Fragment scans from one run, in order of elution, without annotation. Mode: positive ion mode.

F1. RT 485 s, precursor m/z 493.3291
493.3298,100.0
491.3134,13.2

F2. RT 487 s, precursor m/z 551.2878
548.3829,2.1
546.3262,3.5
533.3174,3.7
517.3210,8.9
516.3121,30.2
515.3107,100.0
514.2997,6.0
513.2944,13.5
495.3349,2.1
494.3299,3.4
493.3247,16.4

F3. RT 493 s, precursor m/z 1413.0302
494.3357,2.9
493.3286,13.4
473.3528,3.9
472.3514,14.5
471.3487,42.7
455.3447,4.7
454.3403,26.7
453.3372,100.0
437.3337,5.7
436.3317,14.8
435.3257,49.1
425.3439,9.0
417.3075,2.7
407.3385,5.3
339.2312,5.9
316.2733,2.3
315.2705,6.0
313.2457,2.0
298.2562,3.4
297.2586,15.5
295.2416,2.9
248.2081,3.7
247.2078,18.3
229.1936,2.3
221.1875,2.1
219.1752,3.3
213.1614,2.3
207.1753,4.4
191.1830,2.5
191.1431,3.3
179.1441,2.2

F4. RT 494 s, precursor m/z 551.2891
545.3290,3.3
533.3207,2.6
517.3130,5.1
516.3151,29.7
515.3127,100.0
513.2841,2.9
509.2919,2.6
494.3332,7.7
493.3312,20.3
80.9491,2.9

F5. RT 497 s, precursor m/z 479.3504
479.3497,100.0
477.3326,3.0

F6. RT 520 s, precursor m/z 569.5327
569.5335,100.0
552.5334,6.2
551.5255,6.8
317.2553,11.6
299.2456,4.1
295.2818,4.9
161.0978,4.2
147.0836,4.6
117.0368,8.0
99.0628,6.2

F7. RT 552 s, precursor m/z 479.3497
479.3510,100.0
477.3259,4.4
364.1737,3.7
308.1166,5.1
251.0439,4.4

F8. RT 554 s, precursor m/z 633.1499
633.1500,100.0
361.0248,1.3
359.0412,1.1
358.0705,1.5
357.0694,3.9
356.0695,2.2
355.0682,1.3
301.0609,1.1
300.0590,1.2
299.0764,1.2
287.0105,1.4
286.0078,1.1
285.0060,2.4
282.0488,1.0
281.0559,1.2
224.0679,1.0
223.0636,2.3
207.0347,1.4
80.9504,1.1

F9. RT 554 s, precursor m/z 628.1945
625.0304,10.2
430.0915,8.3
429.0828,6.8
372.0960,6.5
371.0988,16.8
360.0317,9.9
359.0295,16.0
357.0625,19.2
356.0711,36.0
355.0698,100.0
341.0209,12.1
300.0625,26.2
299.0630,40.3
298.0821,7.2
287.0107,8.0
286.0121,6.5
285.0099,29.9
284.8174,5.7
282.0518,6.5
281.0481,19.9
266.9985,16.5
227.0436,6.2
225.0414,31.3
224.0653,12.6
223.0639,45.4
207.0287,9.2
190.9039,6.2
167.0548,7.4
149.0470,11.1
123.0107,6.3
121.0116,6.5
73.0475,23.6

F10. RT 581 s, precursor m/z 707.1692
707.1686,100.0
373.0994,1.6
371.0981,2.0
361.0279,1.4
358.0721,1.2
357.0675,3.9
356.0704,3.0
355.0688,1.2
343.0151,1.6
300.0750,1.3
286.0082,1.5
225.0677,1.1
223.0636,4.4

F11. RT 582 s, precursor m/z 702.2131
445.1174,9.7
431.0900,8.7
430.0918,7.4
429.0927,30.3
373.0973,9.1
372.1030,7.4
371.0995,36.0
361.0304,8.0
360.0285,15.6
359.0305,63.9
357.0664,18.8
356.0665,35.5
355.0699,100.0
342.0184,7.3
341.0196,20.9
300.0606,10.4
299.0616,34.1
297.0827,10.0
287.0063,10.8
285.0105,24.2
281.0499,25.1
267.9981,7.5
267.0013,14.7
239.0942,7.1
225.0442,20.1
224.0624,14.2
223.0630,40.6
208.0359,7.1
73.0470,22.3

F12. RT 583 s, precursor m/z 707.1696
707.1678,100.0
704.7040,1.0
372.1008,1.0
361.0244,1.2
359.0245,1.3
358.0682,1.1
357.0652,4.1
356.0677,1.8
355.0697,1.8
301.0591,1.0
299.0622,1.6
285.0071,1.1
283.0528,1.5
281.0528,1.2
268.9974,1.1
225.0619,1.0
223.0618,1.4
80.9523,1.0

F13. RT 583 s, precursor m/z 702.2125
445.1190,10.7
430.0919,21.1
429.0907,36.9
372.0986,22.5
371.0971,47.1
361.0250,9.8
360.0340,23.3
359.0309,60.5
357.0648,20.5
356.0723,50.5
355.0707,100.0
342.0256,21.9
341.0197,32.5
324.9880,12.2
299.0629,48.7
297.0815,20.9
286.0091,14.6
285.0121,43.7
284.8197,14.2
281.0499,35.9
224.0658,14.9
223.0634,40.3
149.0477,12.1

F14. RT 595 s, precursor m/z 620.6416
559.0140,2.5
558.0172,31.7
542.0094,2.2
541.0112,11.1
540.0074,100.0
478.9871,4.9
477.9885,39.9
477.0004,2.7
475.9944,21.9
457.9821,7.1
455.9886,20.8
416.9590,3.5
415.9732,12.6
413.9779,14.4
411.9835,2.4
395.9661,4.1
393.9709,22.2
391.9735,3.0
373.9653,5.0
371.9693,3.8
353.9529,5.0
352.9461,4.8
351.9593,8.6
333.9532,3.0
331.9525,11.1
329.9585,3.9
309.9506,2.4
292.9195,3.0
291.9378,3.1
290.9277,4.0
289.9425,7.2
287.9526,3.0
274.9311,2.9
269.9369,5.2
247.9334,2.6
125.9905,2.6

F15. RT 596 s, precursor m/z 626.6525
625.0316,12.4
624.0319,77.4
623.0312,100.0
560.0244,8.8
559.0228,5.6
542.0231,5.6
541.0054,17.9
540.0054,5.4
480.0085,4.0
479.0033,3.6
477.9915,5.6
476.9953,3.6
457.9956,4.6
455.9868,3.6
414.9854,4.1
413.9815,5.0
395.9763,3.7
393.9735,5.2
351.9649,3.5
291.9406,3.7
290.9338,3.8
190.9014,13.1
125.9939,4.4

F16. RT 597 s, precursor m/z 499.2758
499.2749,100.0
497.2774,7.5
284.8104,5.6
171.0125,3.4
163.9092,3.9
153.0028,3.2

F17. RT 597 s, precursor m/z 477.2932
461.2599,11.8
366.1730,6.2
365.1683,25.4
363.1773,4.1
327.1175,4.9
310.1061,10.6
309.1044,46.8
307.1092,5.1
271.0542,4.2
254.0468,15.2
253.0426,100.0
251.0446,4.3
171.0129,2.6
148.1196,3.7
147.1183,4.4
137.0070,5.3
121.0130,3.2
91.0550,4.5
80.9470,6.6

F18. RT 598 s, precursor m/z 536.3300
499.2761,17.3
477.3010,2.2
421.2295,8.5
408.7870,3.2
383.1746,3.9
381.8012,2.4
366.1707,17.9
365.1679,59.6
363.7914,4.2
363.1697,2.5
336.8012,2.1
327.1180,3.9
325.8135,2.1
318.7853,3.8
310.1089,8.2
309.1037,55.2
300.3090,6.8
299.3053,17.6
283.2836,16.5
282.2794,100.0
281.2942,13.4
256.2618,2.1
254.0455,5.9
253.0432,50.7
184.8883,2.3
147.1174,5.2

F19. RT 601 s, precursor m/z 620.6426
602.0208,2.9
559.0192,3.5
558.0190,29.0
541.0098,10.8
540.0059,100.0
478.9886,4.6
477.9899,36.6
475.9955,18.0
457.9827,6.0
455.9883,17.5
416.9646,3.0
415.9735,14.8
413.9767,17.2
411.9866,2.5
395.9684,3.4
393.9716,19.2
391.9725,2.2
373.9653,4.6
354.9405,3.1
353.9564,3.8
352.9478,2.9
351.9613,6.8
349.9630,4.1
333.9459,3.2
331.9543,11.9
329.9598,3.0
311.9486,3.1
309.9521,2.2
290.9270,3.5
289.9438,8.5
287.9484,5.2
274.9354,3.8
269.9368,3.5
267.9389,3.0
245.9378,2.3
125.9922,4.1

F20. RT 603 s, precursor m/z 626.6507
625.0372,14.7
624.0345,76.4
623.0315,100.0
622.0301,8.1
559.0178,4.2
542.0225,7.3
541.0103,14.2
539.9990,3.8
478.9955,4.4
477.9773,3.0
415.9758,2.5
414.9779,3.4
413.9832,3.6
394.9844,5.0
393.9667,3.5
374.9532,2.5
373.9658,2.3
351.9608,2.3
290.9430,3.0
287.9418,2.4
247.9344,3.8
190.9035,6.7

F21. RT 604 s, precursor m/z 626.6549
625.0397,11.9
624.0297,64.0
623.0331,100.0
622.0252,8.5
560.0215,4.2
559.0252,4.7
542.0091,7.9
541.0125,14.4
479.9799,3.2
479.0000,5.9
477.9858,12.4
477.0017,8.7
457.9881,5.7
456.9905,13.5
455.9891,5.1
416.9662,5.1
414.9755,4.4
413.9764,6.0
394.9803,3.5
393.9724,5.1
351.9637,5.1
333.9558,3.5
331.9577,3.9
324.2897,3.3
288.9479,3.4
190.9001,8.0
125.9902,4.1

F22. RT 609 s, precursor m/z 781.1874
781.1897,100.0
431.0779,2.5
373.0844,1.4
372.0970,1.6
371.0992,2.1
361.0257,4.4
359.0453,2.4
358.0664,3.7
357.0644,6.2
356.0712,4.3
355.0706,8.8
344.0134,1.5
342.0244,2.4
341.0147,1.6
301.0600,2.4
300.0636,1.7
299.0627,1.4
285.0114,2.5
284.8152,1.4
281.0490,2.2
266.9989,3.3
226.0457,1.6
225.0432,2.1
224.0649,2.7
223.0607,3.5
167.0564,1.5

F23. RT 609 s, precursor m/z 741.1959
503.1100,9.8
433.2994,8.7
431.0825,5.8
430.0894,7.2
429.0884,16.7
416.0373,16.5
415.0360,29.4
361.0312,10.5
360.0278,12.3
359.0286,61.2
357.0674,9.9
356.0698,10.8
355.0700,19.9
344.9759,20.5
343.0110,5.8
342.0157,6.2
341.0181,30.2
326.9702,9.4
301.0572,16.2
300.0615,29.6
299.0620,100.0
285.0109,9.8
283.0471,8.0
282.0515,17.5
281.0507,62.4
267.0007,8.4
239.0949,37.7
226.0452,5.5
225.0431,33.0
221.0838,19.3
207.0313,11.7
168.0540,6.8
167.0536,14.4
149.0461,30.3
147.0659,19.5
73.0500,7.6

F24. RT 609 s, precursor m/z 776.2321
547.3964,11.2
503.1064,3.9
446.1163,5.3
445.1171,9.6
431.0882,6.2
430.0881,17.5
429.0879,23.2
415.0408,10.7
373.0815,8.3
372.1035,20.2
371.1018,27.2
361.0282,13.0
360.0335,16.1
359.0301,24.7
358.0656,5.8
357.0695,16.4
356.0681,31.7
355.0698,100.0
344.9832,4.1
343.0219,5.1
342.0193,8.1
341.0180,11.6
300.0613,9.2
299.0620,45.9
297.0840,6.3
286.0142,3.8
285.0088,18.2
281.0504,16.7
266.9978,10.6
225.0431,7.6
224.0628,9.6
223.0633,37.3
207.0298,5.5
167.0566,7.1
149.0439,10.3
73.0471,9.8

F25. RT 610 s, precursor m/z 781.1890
781.1870,100.0
778.2384,2.0
559.3995,2.1
431.0861,3.0
429.0922,2.6
373.0952,2.6
361.0252,4.0
360.0405,1.8
359.0449,2.9
358.0663,2.7
357.0678,11.1
356.0694,11.8
355.0670,7.9
341.0114,2.4
301.0632,2.8
300.0600,3.4
299.0625,5.4
285.0123,3.1
284.8165,1.8
283.0510,2.0
281.0516,2.4
268.9963,1.9
225.0589,4.0
225.0367,2.7
167.0567,2.4

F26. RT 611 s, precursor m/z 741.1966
433.2931,4.6
429.0917,12.9
417.0323,10.9
416.0373,13.4
415.0403,20.8
361.0254,6.4
360.0305,14.2
359.0292,58.4
358.0736,6.8
357.0654,7.7
356.0729,7.3
355.0746,14.3
344.9762,13.1
343.0125,5.2
341.0187,22.7
326.9709,7.5
301.0568,13.3
300.0616,32.4
299.0618,100.0
285.0074,10.5
284.0388,5.0
283.0486,10.5
282.0514,14.9
281.0508,56.2
266.9970,6.0
239.0965,21.0
226.0410,5.7
225.0424,26.6
221.0862,15.5
207.0332,6.1
168.0570,5.7
167.0555,25.9
150.0459,8.5
149.0457,44.3
147.0662,20.0
73.0475,12.4

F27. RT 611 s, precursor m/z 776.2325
579.2779,6.3
547.3959,22.3
446.1183,7.8
445.1173,11.4
431.0838,9.6
430.0907,12.0
429.0867,24.7
415.0356,7.2
373.1003,12.9
371.1015,38.0
360.0316,12.3
359.0296,54.3
357.0677,44.1
356.0673,23.8
355.0702,100.0
341.0175,12.0
301.0635,6.9
300.0598,20.6
299.0600,46.5
297.0785,6.3
285.9976,7.8
285.0117,22.5
281.0520,30.8
267.0017,10.6
225.0424,6.8
224.0626,7.3
223.0627,36.1
190.9014,10.6
167.0538,16.3

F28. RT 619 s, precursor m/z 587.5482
587.5493,100.0
80.9477,3.7

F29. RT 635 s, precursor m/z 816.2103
587.5524,8.3
489.0503,5.5
429.0920,9.9
418.9945,9.2
417.0352,7.1
416.0472,3.7
415.0371,12.4
401.9780,3.4
361.0237,4.9
360.0280,6.8
359.0275,13.9
358.0703,4.6
357.0693,21.7
356.0707,38.8
355.0696,100.0
344.9774,5.2
341.0187,9.8
301.0586,12.4
300.0600,9.5
299.0639,57.3
285.0099,28.7
283.0479,7.5
282.0546,7.7
281.0498,16.5
240.0939,7.8
239.0943,35.0
225.0448,16.7
223.0842,4.3
222.0841,5.6
221.0862,28.7
207.0336,7.3
167.0549,6.3
150.0435,5.1
149.0439,28.5
147.0641,16.6
73.0478,4.0

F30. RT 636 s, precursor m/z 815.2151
430.0919,4.9
429.0861,6.3
418.0286,6.0
416.0349,6.6
415.0365,14.1
400.9862,11.9
360.0321,8.0
359.0282,23.1
358.0633,4.7
357.0647,29.1
356.0688,30.3
355.0698,100.0
344.9818,9.7
342.0219,5.6
341.0197,9.9
301.0615,7.5
300.0623,13.0
299.0609,55.0
286.0143,4.6
285.0099,34.4
283.0461,7.5
282.0527,9.6
281.0515,40.5
267.0008,9.4
240.0982,10.1
239.0938,43.6
225.0430,20.2
221.0838,31.6
207.0339,10.0
168.0611,5.0
167.0574,11.4
150.0436,6.1
149.0438,36.7
147.0646,17.5
91.0588,3.7
73.0465,14.4

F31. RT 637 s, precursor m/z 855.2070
855.2072,100.0
587.5466,5.2
447.1142,7.1
374.0945,6.1
373.0963,8.2
372.1023,7.2
371.1001,10.9
361.0280,9.3
360.0322,7.9
359.0391,9.6
358.0669,6.1
357.0670,37.1
356.0732,9.3
355.0695,32.7
342.0112,9.9
341.0179,11.9
301.0575,5.6
300.0624,7.5
299.0718,9.7
286.0099,7.4
282.0551,7.0
281.0521,9.7
225.0431,6.7
190.9032,7.1

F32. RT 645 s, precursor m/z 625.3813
623.0308,25.5
622.0282,100.0
558.0172,3.7
541.0089,2.8
540.0068,11.8
477.9891,4.5
475.9947,2.6
455.9884,2.3
393.9698,2.6

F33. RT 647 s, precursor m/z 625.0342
623.0315,18.0
622.0288,100.0
558.0164,4.0
540.0060,11.8
477.9883,4.6
475.9949,2.5
455.9876,2.4
393.9712,3.0

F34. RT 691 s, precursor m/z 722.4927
686.4367,30.2
685.4356,100.0
664.4595,4.1
663.4565,5.5
608.3947,7.6
607.3947,12.3
552.3303,5.0
551.3283,16.4
497.2668,2.0
496.2749,3.8
495.2662,13.6

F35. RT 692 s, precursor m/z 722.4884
703.4399,2.1
687.4498,3.1
686.4395,28.4
685.4362,100.0
664.4579,6.3
663.4528,6.8
608.3943,5.8
607.3851,13.1
552.3435,6.7
551.3286,16.1
496.2654,3.3
495.2721,12.2
117.9607,2.1

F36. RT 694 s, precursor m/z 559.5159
559.5190,100.0
557.4987,6.1

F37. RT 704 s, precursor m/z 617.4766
615.5782,19.2
561.5244,9.7
560.5192,38.0
559.5161,100.0
558.0142,23.1
541.0065,3.1
540.0077,59.7
478.9869,2.8
477.9897,25.5
475.9976,9.3
455.9896,12.9
416.9581,3.4
415.9716,11.7
414.9716,2.8
413.9742,9.6
411.9763,3.8
393.9713,17.4
373.9677,3.5
353.9601,3.0
352.9477,3.1
351.9610,9.4
349.9569,3.9
332.9937,3.1
331.9571,12.6
292.9274,3.2
291.9368,6.0
290.9291,3.1
289.9430,6.3
287.9455,2.9
245.9342,5.2
206.9734,2.9
125.9915,2.8

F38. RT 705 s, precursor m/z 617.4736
615.5780,17.9
615.4122,2.4
561.5033,3.8
560.5206,40.1
559.5164,100.0
559.4533,3.1
558.0179,21.2
541.0061,2.7
540.0057,55.7
539.9007,2.3
495.9994,2.5
477.9871,19.5
475.9979,9.4
457.9885,3.3
455.9857,6.2
415.9734,8.8
413.9779,7.9
411.9845,3.9
395.9663,4.6
393.9731,14.0
353.9530,3.5
352.9455,2.7
351.9571,4.3
349.9613,2.7
333.9467,4.5
331.9580,6.1
329.9550,4.1
309.9502,4.2
291.9359,3.0
288.9403,2.9
287.9488,2.8
269.9340,3.9
190.9757,2.9
186.9610,2.5
145.0194,3.1
125.9881,2.3

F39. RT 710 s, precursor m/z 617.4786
615.5837,61.2
561.5231,7.1
560.5204,51.7
559.5181,100.0
558.0135,22.1
541.0104,7.3
540.0062,76.4
496.0053,5.3
477.9919,36.8
475.9914,16.2
457.9775,9.7
455.9903,18.2
415.9712,12.7
413.9835,8.4
393.9708,23.2
373.9651,5.0
371.9715,5.0
353.9542,5.9
351.9617,8.9
333.9519,5.9
331.9559,15.3
310.0158,5.4
309.9460,4.7
290.9328,5.2
289.9447,6.2
287.9518,5.5
247.9307,4.8

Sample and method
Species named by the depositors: Acinonyx jubatus
Instrument: maXis
Method: C18 positive ESI maXis
Project: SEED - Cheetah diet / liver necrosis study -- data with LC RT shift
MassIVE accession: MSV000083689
